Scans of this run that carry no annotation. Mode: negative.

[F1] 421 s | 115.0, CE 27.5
114.9	999
71.0	36
97.1	23

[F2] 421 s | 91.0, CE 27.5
91.0	999
70.9	44
59.0	30
89.0	22

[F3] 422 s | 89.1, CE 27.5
89.0	999
59.0	5

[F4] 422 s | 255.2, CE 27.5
236.9	999
254.9	132
237.7	64
246.1	63
234.1	50
247.0	43
192.7	39
113.1	34
225.3	34
210.4	31
149.2	21
195.1	20
232.4	18
239.9	15
183.3	13
155.3	10

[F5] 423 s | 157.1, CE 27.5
157.1	999
113.0	61
139.1	48
138.2	12
129.1	6
125.1	6
111.1	5
99.0	5

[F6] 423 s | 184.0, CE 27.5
165.0	999
139.0	731
88.9	304
166.2	255
125.0	250
101.1	181
140.2	133
154.9	113
141.1	95
121.0	92
157.1	66
153.2	54
122.1	52
92.9	51
147.1	49
57.0	48
98.1	43
167.3	37

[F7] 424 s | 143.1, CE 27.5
143.0	999
125.1	45
99.1	45
126.1	8
101.0	8

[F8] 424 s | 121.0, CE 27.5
120.9	999
77.0	39

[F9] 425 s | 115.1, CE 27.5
115.0	999
96.9	13
71.1	10

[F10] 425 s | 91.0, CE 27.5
91.1	999
70.9	77
59.0	30
88.9	9

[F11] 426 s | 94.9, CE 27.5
94.9	999
77.0	6

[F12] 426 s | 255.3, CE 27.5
237.0	999
255.1	476
211.0	75
246.0	74
246.7	58
241.2	50
197.0	48
245.4	41
224.9	41
193.3	41
195.3	22
209.2	22
141.3	21
172.6	21
240.0	18
237.7	14
214.2	13
228.2	11

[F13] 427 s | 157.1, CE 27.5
157.1	999
139.1	65
113.0	64
111.6	21
94.9	8
138.0	8
127.1	7
129.1	7
101.0	6
71.0	5

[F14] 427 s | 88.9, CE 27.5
89.1	999
88.0	114

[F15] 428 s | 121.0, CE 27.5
120.9	999
77.0	46
93.2	11

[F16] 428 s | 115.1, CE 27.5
115.0	999
71.0	20
96.9	15

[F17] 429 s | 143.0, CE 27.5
143.1	999
98.9	71
124.9	55
100.0	26
81.1	20
114.1	6
124.1	5

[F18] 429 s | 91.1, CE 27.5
91.0	999
59.0	53
70.9	50
89.1	39

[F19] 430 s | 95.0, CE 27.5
94.9	999
77.1	7

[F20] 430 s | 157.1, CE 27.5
157.1	999
112.8	101
139.0	33
110.9	27
71.0	17
95.2	17
87.2	12
124.9	11

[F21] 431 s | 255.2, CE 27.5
237.0	999
255.0	293
211.0	165
245.9	93
236.0	67
238.1	45
183.8	44
192.3	40
113.1	34
174.2	26
197.1	25
251.0	22
246.8	21
154.1	19
210.1	18
136.8	17
224.5	15
126.9	15

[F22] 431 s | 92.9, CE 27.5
92.9	999
91.9	13

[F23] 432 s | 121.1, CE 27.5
121.0	999
77.1	33

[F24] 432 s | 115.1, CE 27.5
114.9	999
70.9	18
97.0	10
59.1	6

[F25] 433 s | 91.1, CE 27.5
91.1	999
70.9	28
59.0	25
88.9	18

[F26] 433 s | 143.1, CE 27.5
143.0	999
125.0	49
99.0	23
113.0	13
112.0	13
101.0	7

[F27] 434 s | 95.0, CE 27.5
94.9	999

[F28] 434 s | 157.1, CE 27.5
157.1	999
139.0	57
112.9	51
129.0	9
96.9	7
111.1	6
124.9	5

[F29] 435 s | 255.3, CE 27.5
236.9	999
255.0	244
246.8	174
211.1	78
237.9	60
193.0	44
239.7	36
227.1	36
234.0	17
212.4	14
214.8	14
192.0	12
167.2	11
162.8	10

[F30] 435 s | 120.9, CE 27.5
120.9	999
76.9	44

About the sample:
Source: Rattus norvegicus
Mass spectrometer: Thermo Q Exactive Orbitrap
Study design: Study of cerebral metabolite pools in rat brain after acute cocaine injection and after withdrawal following repeated cocaine, compared with controls.
This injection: material: brain tissue; method: negative mode, reversed phase C18-PFP; chromatography: Reversed phase; ACE Excel 2 C18-PFP (100 x 2.1mm, 2um)
Project: Cocaine administration and withdrawal
